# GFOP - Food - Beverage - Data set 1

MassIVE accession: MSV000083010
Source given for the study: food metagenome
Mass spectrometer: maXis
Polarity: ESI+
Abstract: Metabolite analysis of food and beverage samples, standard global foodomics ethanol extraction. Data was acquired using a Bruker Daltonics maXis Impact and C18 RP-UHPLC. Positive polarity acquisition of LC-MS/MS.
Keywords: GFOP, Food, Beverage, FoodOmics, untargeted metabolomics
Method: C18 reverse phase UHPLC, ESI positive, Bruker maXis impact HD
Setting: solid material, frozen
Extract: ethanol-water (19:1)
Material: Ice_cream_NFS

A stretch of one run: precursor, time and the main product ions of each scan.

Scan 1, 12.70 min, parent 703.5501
<mass_to_charge>97.0996 121.1018 327.2528 407.3145 411.3535 421.2933 475.3439 549.4915 550.5006 571.4736 572.4794 600.5021 701.5334 703.5470</mass_to_charge>
<abundance>3 4 9 6 3 8 6 9 7 9 4 5 14 100</abundance>

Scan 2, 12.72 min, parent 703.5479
<mass_to_charge>155.0687 211.2040 327.2534 421.2935 449.3228 549.4875 550.4901 571.4694 572.4714 577.5146 578.5244 599.4922 701.5321 703.5501</mass_to_charge>
<abundance>7 5 6 8 5 11 6 11 5 6 4 4 20 100</abundance>

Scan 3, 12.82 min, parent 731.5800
<mass_to_charge>293.2079 294.2156 321.2400 322.2385 411.3513 475.3394 476.3367 493.4364 615.5003 729.5669 731.5801</mass_to_charge>
<abundance>4 2 10 3 4 10 2 2 4 21 100</abundance>

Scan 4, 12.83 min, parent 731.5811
<mass_to_charge>293.2092 321.2401 322.2450 323.2534 411.3453 453.3582 475.3391 476.3439 503.3725 559.4347 615.4947 616.5019 729.5657 731.5795</mass_to_charge>
<abundance>6 9 2 2 5 2 8 2 2 2 4 2 10 100</abundance>

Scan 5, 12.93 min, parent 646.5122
<mass_to_charge>341.2719 363.2567 395.3171 535.4713 557.4554 643.5221 646.5104</mass_to_charge>
<abundance>12 10 11 49 16 27 100</abundance>

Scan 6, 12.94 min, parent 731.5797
<mass_to_charge>293.2106 321.2410 322.2411 323.2517 411.3458 439.3802 447.3090 475.3407 476.3433 615.4937 616.4985 643.5333 729.5648 731.5795</mass_to_charge>
<abundance>2 18 3 2 5 2 4 5 2 4 2 3 9 100</abundance>

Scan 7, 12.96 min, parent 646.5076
<mass_to_charge>341.2610 395.3194 535.4669 557.4532 643.5258 646.5100</mass_to_charge>
<abundance>11 11 9 8 26 100</abundance>

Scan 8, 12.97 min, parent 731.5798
<mass_to_charge>293.2102 321.2404 322.2435 323.2571 411.3495 433.3329 447.3080 475.3432 477.3569 615.4918 616.5019 617.5119 729.5616 731.5798</mass_to_charge>
<abundance>2 15 4 3 7 2 3 6 3 4 2 3 11 100</abundance>

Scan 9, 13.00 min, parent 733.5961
<mass_to_charge>321.2403 323.2564 411.3464 433.3264 439.3761 447.3083 461.3587 475.3411 477.3544 617.5150 618.5131 730.5675 731.5809 733.5952</mass_to_charge>
<abundance>10 6 7 2 2 3 2 3 5 3 2 5 68 100</abundance>

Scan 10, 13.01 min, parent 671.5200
<mass_to_charge>365.1050 369.3052 391.2900 407.3176 408.3150 429.3001 561.4898 603.4946 605.5152 669.3956 669.9223 671.5222</mass_to_charge>
<abundance>4 9 5 7 4 5 9 7 8 5 5 100</abundance>

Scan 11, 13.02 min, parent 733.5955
<mass_to_charge>321.2409 322.2431 323.2557 411.3473 433.3337 447.3086 449.3251 475.3421 477.3522 615.5007 617.5089 730.5615 731.5808 733.5956</mass_to_charge>
<abundance>8 2 6 6 2 2 2 3 4 2 3 2 52 100</abundance>

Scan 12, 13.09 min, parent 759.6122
<mass_to_charge>164.0069 319.2273 321.2378 323.2519 365.1043 437.3659 477.3526 621.4866 623.5048 641.5127 643.5267 719.4634 757.5958 759.6109</mass_to_charge>
<abundance>9 5 4 4 4 4 4 8 6 5 4 5 70 100</abundance>

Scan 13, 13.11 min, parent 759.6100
<mass_to_charge>120.9648 164.0090 321.2405 365.1078 477.3551 599.5009 600.5083 621.4875 622.4929 623.5053 719.4654 720.4684 757.5984 759.6139</mass_to_charge>
<abundance>18 30 6 11 6 20 6 30 7 24 16 5 55 100</abundance>
